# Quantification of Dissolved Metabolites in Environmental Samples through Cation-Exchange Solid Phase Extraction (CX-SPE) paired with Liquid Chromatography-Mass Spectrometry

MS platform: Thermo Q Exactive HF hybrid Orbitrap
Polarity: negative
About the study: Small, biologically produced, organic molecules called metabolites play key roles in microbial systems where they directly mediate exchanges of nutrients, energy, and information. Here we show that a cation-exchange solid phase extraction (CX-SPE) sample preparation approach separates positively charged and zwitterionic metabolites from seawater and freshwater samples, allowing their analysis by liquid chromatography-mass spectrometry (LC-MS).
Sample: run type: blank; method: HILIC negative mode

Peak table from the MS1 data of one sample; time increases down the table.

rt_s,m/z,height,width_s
240,124.039,4.5e4,55
241,269.042,3.2e5,19
241,176.038,1.8e5,34
241,191.094,8.3e4,13
241,134.059,5.8e4,12
241,237.090,5.1e4,11
242,116.029,1.2e5,11
242,194.076,9.9e4,40
243,204.536,4.9e4,12
244,200.002,2.7e5,13
244,196.065,9.8e4,31
244,167.038,7.7e4,17
246,110.975,1.3e5,11
247,115.039,2.9e5,47
248,167.053,1.3e5,36
248,61.027,7.2e4,27
248,61.009,4.8e4,10
249,182.009,1.4e5,19
249,113.023,6.5e4,28
249,155.946,5.0e4,120
250,328.156,5.2e4,44
251,61.996,2.6e5,8
252,134.071,1.2e5,7
252,76.987,9.2e4,27
252,82.953,5.2e4,9
252,140.046,4.6e4,29
253,118.040,3.4e5,5
253,147.067,3.2e5,12
253,134.035,3.2e5,15
253,159.067,2.9e5,11
253,186.078,2.8e5,11
253,173.083,2.3e5,6
253,122.035,2.3e5,9
253,177.078,1.9e5,13
253,144.056,1.9e5,6
253,175.062,1.9e5,12
253,108.056,1.9e5,15
253,162.067,1.8e5,6
253,172.062,1.7e5,7
253,189.078,1.6e5,6
253,146.072,1.6e5,6
253,162.078,1.6e5,12
253,198.078,1.6e5,7
253,160.051,1.2e5,4
253,161.083,1.2e5,11
253,119.061,1.2e5,6
253,190.073,1.1e5,15
253,174.078,1.1e5,15
253,200.094,1.1e5,14
253,89.013,1.1e5,5
253,210.078,1.1e5,11
253,133.040,1.0e5,6
253,146.035,9.7e4,12
253,216.089,9.4e4,20
253,119.024,9.4e4,11
253,191.094,8.8e4,10
253,158.072,8.6e4,13
253,228.089,8.6e4,11
253,165.078,8.4e4,13
253,164.082,7.7e4,4
253,148.062,7.1e4,17
253,239.107,7.0e4,30
253,203.094,6.9e4,29
253,135.030,6.8e4,6
253,146.046,6.4e4,11
253,115.029,6.3e4,14
253,142.040,6.2e4,12
253,227.105,5.5e4,8
253,211.074,5.1e4,12
253,200.058,4.7e4,16
253,187.073,4.3e4,10
253,229.085,4.2e4,12
254,156.056,8.6e4,12
254,182.511,7.1e4,21
254,241.085,4.8e4,12
254,151.039,4.4e4,30
254,165.055,4.2e4,29
255,113.035,8.9e4,22
255,180.030,5.5e4,15
255,162.023,2.6e5,20
255,164.046,6.1e4,12
255,179.997,4.9e4,11
257,243.993,7.9e4,48
257,378.146,7.0e4,26
257,227.685,4.8e4,38
258,283.098,5.0e4,51
258,191.057,4.5e4,15
258,68.013,3.3e5,13
258,65.997,2.1e5,15
258,98.035,6.9e4,11
258,212.132,5.6e4,63
259,110.035,3.4e5,13
259,150.067,3.1e5,13
259,122.035,2.9e5,7
259,90.009,2.5e5,12
259,95.024,2.4e5,15
259,111.055,2.2e5,16
259,138.067,2.1e5,15
259,135.067,1.9e5,12
259,93.008,1.8e5,11
259,149.046,1.8e5,11
259,121.040,1.7e5,13
259,202.073,1.4e5,13
259,225.090,1.3e5,15
259,161.046,1.0e5,14
259,160.062,9.8e4,13
259,94.040,9.2e4,15
259,109.051,8.6e4,7
259,79.029,8.2e4,7
259,152.046,7.6e4,14
259,120.019,7.2e4,13
259,199.074,6.8e4,20
259,215.093,5.7e4,7
259,150.030,5.6e4,11
259,94.004,5.3e4,17
259,176.057,5.3e4,26
259,255.100,4.9e4,27
259,93.045,4.8e4,12
259,149.083,4.6e4,33
259,147.031,4.5e4,28
259,158.035,4.3e4,7
260,66.009,2.7e5,10
260,134.072,1.7e5,10
260,94.029,1.1e5,44
261,107.024,2.2e5,15
261,108.019,1.7e5,9
261,69.008,1.2e5,10
261,137.071,4.3e4,25
263,243.009,5.9e4,21
264,194.046,1.1e5,19
264,203.489,6.1e4,26
265,61.996,2.6e5,9
265,256.029,2.4e5,19
265,166.957,7.3e4,123
265,216.995,4.2e4,32
268,137.035,1.9e5,24
268,200.002,1.3e5,14
269,192.030,2.3e5,19
269,208.935,2.1e5,115
269,210.019,7.0e4,12
269,106.980,6.1e4,12
269,179.057,5.1e4,6
270,146.024,1.5e5,27
272,108.056,2.0e5,8
272,175.062,1.9e5,12
272,162.078,1.7e5,8
272,134.072,1.5e5,10
272,215.999,1.2e5,29
272,111.019,1.1e5,5
272,135.056,9.8e4,10
272,104.024,9.1e4,10
272,158.047,8.2e4,16
272,69.008,7.9e4,8
272,84.019,7.2e4,9
272,146.035,7.2e4,32
272,188.058,6.7e4,7
272,211.074,4.6e4,9
272,125.071,4.3e4,28
272,96.044,4.3e4,14
273,133.051,3.6e5,12
273,159.067,3.1e5,7
273,147.067,3.1e5,10
273,150.067,3.0e5,12
273,186.078,2.9e5,10
273,110.035,2.7e5,12
273,124.051,2.7e5,12
273,122.035,2.6e5,10
273,90.009,2.0e5,6
273,189.078,2.0e5,10
273,96.056,2.0e5,13
273,95.024,2.0e5,13
273,123.067,1.9e5,8
273,144.056,1.8e5,12
273,177.078,1.7e5,12
273,172.062,1.7e5,10
273,116.024,1.6e5,9
273,146.072,1.6e5,16
273,121.040,1.5e5,11
273,198.078,1.5e5,12
273,135.067,1.3e5,12
273,97.040,1.3e5,12
273,89.013,1.3e5,10
273,149.046,1.3e5,12
273,185.083,1.3e5,5
273,200.094,1.2e5,7
273,202.073,1.2e5,15
273,216.089,1.1e5,16
273,167.053,1.1e5,6
273,160.051,1.0e5,10
273,183.067,1.0e5,6
273,74.024,9.9e4,23
273,119.061,9.3e4,16
273,188.094,8.1e4,9
273,117.045,7.7e4,5
273,204.089,7.5e4,9
273,174.067,6.6e4,32
273,201.089,6.4e4,14
273,79.029,6.3e4,12
273,142.040,5.8e4,15
273,134.059,5.8e4,34
273,138.030,5.8e4,46
273,218.105,5.4e4,5
273,193.073,5.3e4,13
273,182.046,5.2e4,10
273,155.035,5.1e4,80
273,170.046,5.0e4,67
273,137.046,4.9e4,58
273,123.019,4.8e4,29
273,229.085,4.6e4,10
273,223.074,4.5e4,13
273,255.100,4.2e4,12
273,176.094,4.2e4,8
274,210.501,2.8e5,48
274,210.997,1.2e5,33
274,213.007,7.1e4,11
274,165.019,7.0e4,16
274,212.017,5.2e4,36
274,227.681,4.9e4,28
274,269.250,4.2e4,13
275,94.962,5.0e4,42
275,265.158,5.2e4,26
275,207.066,5.1e4,5
275,205.029,4.6e4,20
275,61.026,4.5e4,11
276,173.957,1.2e5,87
276,283.638,5.6e4,183
277,139.998,2.4e5,12
277,79.956,2.3e5,45
277,194.906,1.2e5,118
277,108.995,1.2e5,17
277,165.981,1.0e5,12
277,204.017,5.6e4,24
277,108.021,5.0e4,38
278,242.105,6.4e4,13
278,243.100,6.1e4,16
278,230.105,5.1e4,16
278,148.113,4.8e4,48
278,221.082,4.3e4,44
280,273.077,4.2e4,17
281,167.002,5.8e4,19
282,174.954,7.4e4,82
282,226.018,7.2e4,18
282,140.985,5.3e4,38
282,94.963,4.7e4,14
282,163.014,4.3e4,11
283,261.097,8.0e4,35
283,223.018,7.6e4,17
283,421.170,4.3e4,65
284,122.035,2.0e5,15
284,203.999,7.2e4,32
284,109.051,6.9e4,8
284,206.005,5.6e4,16
284,210.041,4.8e4,24
284,100.003,4.6e4,15
285,177.092,4.2e4,16
287,167.053,1.4e5,21
287,210.932,1.0e5,104
287,235.098,7.7e4,22
287,61.027,4.4e4,13
287,386.183,4.3e4,51
288,267.009,1.1e5,17
288,196.065,9.3e4,59
288,238.128,6.3e4,135
288,208.043,4.7e4,36
289,232.925,1.2e5,84
289,183.067,1.1e5,9
289,174.078,1.1e5,14
289,115.029,6.5e4,19
289,204.089,5.9e4,20
289,218.105,5.6e4,11
289,199.074,4.9e4,22
289,150.030,4.5e4,41
289,193.073,4.5e4,20
291,208.002,7.6e4,29
292,229.993,1.2e5,38
293,256.066,1.2e5,39
294,66.009,2.6e5,5
294,177.078,2.0e5,5
294,107.024,1.9e5,10
294,123.067,1.6e5,5
294,162.078,1.6e5,14
294,139.032,1.6e5,22
294,108.019,1.4e5,12
294,61.003,6.9e4,27
294,79.029,5.8e4,21
294,135.031,5.6e4,10
294,221.155,5.1e4,178
294,179.057,4.9e4,19
294,140.046,4.9e4,4
294,191.108,4.5e4,18
294,146.055,4.3e4,19
294,147.030,4.2e4,11
294,149.083,4.2e4,22
295,193.494,8.1e4,21
295,260.130,5.4e4,20
295,160.076,4.3e4,28
295,95.984,4.3e4,7
295,227.676,4.3e4,24
296,125.899,6.9e4,23
296,207.050,4.4e4,65
296,134.046,4.2e4,15
299,110.035,2.9e5,8
299,122.035,2.3e5,8
299,95.024,2.1e5,8
299,108.056,2.1e5,4
299,134.072,1.2e5,9
299,161.083,1.1e5,12
299,205.509,9.2e4,29
299,152.046,7.8e4,13
299,100.960,5.3e4,33
299,137.046,4.2e4,8
300,229.001,2.4e5,36
300,168.992,2.1e5,43
300,167.053,1.2e5,5
300,154.014,5.3e4,12
300,269.042,5.1e4,20
301,188.990,7.0e4,23
301,212.020,4.9e4,11
301,94.963,4.7e4,17
302,72.992,8.5e4,62
302,183.992,5.8e4,10
305,156.989,9.8e4,14
307,235.061,5.4e4,22
308,167.053,1.3e5,8
309,235.954,3.3e5,20
309,313.932,1.3e5,9
309,61.009,4.9e4,17
310,291.025,5.8e4,7
310,185.154,4.2e4,8
310,228.034,6.3e4,16
311,216.089,9.6e4,5
311,61.861,7.0e4,7
311,243.100,6.4e4,5
311,158.047,6.3e4,5
312,188.094,6.4e4,5
313,122.035,2.1e5,6
313,162.078,1.6e5,21
313,210.078,1.2e5,5
313,210.059,1.2e5,22
313,61.998,1.2e5,18
313,173.046,9.5e4,6
313,76.987,6.7e4,5
313,199.074,6.0e4,5
313,176.082,5.3e4,8
313,148.062,4.9e4,5
313,123.019,4.7e4,10
313,91.039,4.6e4,13
313,78.973,4.6e4,133
314,173.083,1.5e5,7
314,108.019,1.4e5,6
314,98.035,6.3e4,8
314,100.003,5.5e4,9
314,138.030,5.2e4,7
315,178.054,5.3e4,31
316,214.081,1.6e5,115
316,281.249,6.5e4,19
316,185.046,4.7e4,7
316,326.188,4.3e4,11
317,221.875,9.6e4,22
317,337.332,8.5e4,19
317,136.942,7.8e4,9
317,61.961,6.6e4,9
317,217.001,6.1e4,10
318,251.033,1.7e5,30
318,61.999,1.1e5,5
318,126.904,7.6e4,31
318,64.000,6.4e4,11
318,61.010,5.1e4,12
319,61.861,2.1e5,6
320,62.023,1.1e5,5
321,235.122,1.2e5,271
321,206.163,1.2e5,185
322,297.154,9.9e4,10
322,134.072,9.7e4,18
323,137.940,2.2e5,261
323,62.013,2.2e5,5
323,61.962,1.8e5,14
323,61.017,1.6e5,18
323,74.024,1.1e5,7
323,339.929,8.4e4,7
324,325.185,2.3e5,254
324,311.170,2.0e5,253
324,189.078,1.3e5,12
324,62.022,1.2e5,14
324,473.284,9.9e4,25
324,61.974,1.2e5,4
324,199.074,6.6e4,6
325,118.040,2.9e5,14
325,147.067,2.9e5,12
325,159.067,2.8e5,13
325,198.078,2.1e5,10
325,172.062,1.8e5,11
325,225.090,1.7e5,11
325,144.056,1.6e5,14
325,187.062,1.5e5,23
325,183.067,1.1e5,10
325,605.214,1.0e5,9
325,200.094,9.6e4,13
325,160.051,9.2e4,11
325,201.078,8.9e4,11
